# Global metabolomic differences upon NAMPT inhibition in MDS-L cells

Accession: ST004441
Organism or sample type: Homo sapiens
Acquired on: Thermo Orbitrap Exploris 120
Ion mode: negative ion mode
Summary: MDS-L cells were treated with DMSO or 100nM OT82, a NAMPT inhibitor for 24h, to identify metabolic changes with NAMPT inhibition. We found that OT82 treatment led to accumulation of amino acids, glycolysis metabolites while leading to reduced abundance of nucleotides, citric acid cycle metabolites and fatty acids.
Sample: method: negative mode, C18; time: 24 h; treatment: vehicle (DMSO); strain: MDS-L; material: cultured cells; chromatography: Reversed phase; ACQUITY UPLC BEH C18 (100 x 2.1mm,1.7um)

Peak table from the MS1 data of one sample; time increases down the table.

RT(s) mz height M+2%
130 135.895 3.2e5 -
130 443.196 3.1e5 -
130 597.368 2.1e5 -
130 479.118 2.0e5 -
130 408.269 1.9e5 -
130 835.533 1.9e5 -
130 794.548 1.6e5 -
130 243.160 1.6e5 -
130 565.396 1.3e5 -
130 762.528 1.0e5 -
130 616.462 1.0e5 -
130 631.516 8.6e4 -
130 541.305 8.0e4 -
130 523.294 7.6e4 -
130 669.438 7.0e4 -
130 521.258 5.5e4 -
130 271.192 4.4e4 -
130 357.123 3.5e5 -
130 444.142 1.2e5 -
130 227.202 1.0e5 -
130 476.192 1.0e5 -
130 146.035 6.8e4 -
130 464.314 6.5e4 -
130 337.205 6.4e4 -
130 393.313 6.2e4 -
130 343.177 6.1e4 -
131 371.138 3.2e5 20
131 359.047 1.3e5 -
131 604.462 1.2e5 -
131 167.144 1.2e5 -
131 143.071 9.6e4 -
131 173.082 8.5e4 -
131 225.796 8.5e4 -
131 145.051 6.6e4 -
131 391.270 5.9e4 -
131 159.030 5.3e4 -
131 129.019 5.1e4 -
131 354.204 1.4e5 -
131 498.263 1.3e5 -
131 489.147 1.3e5 -
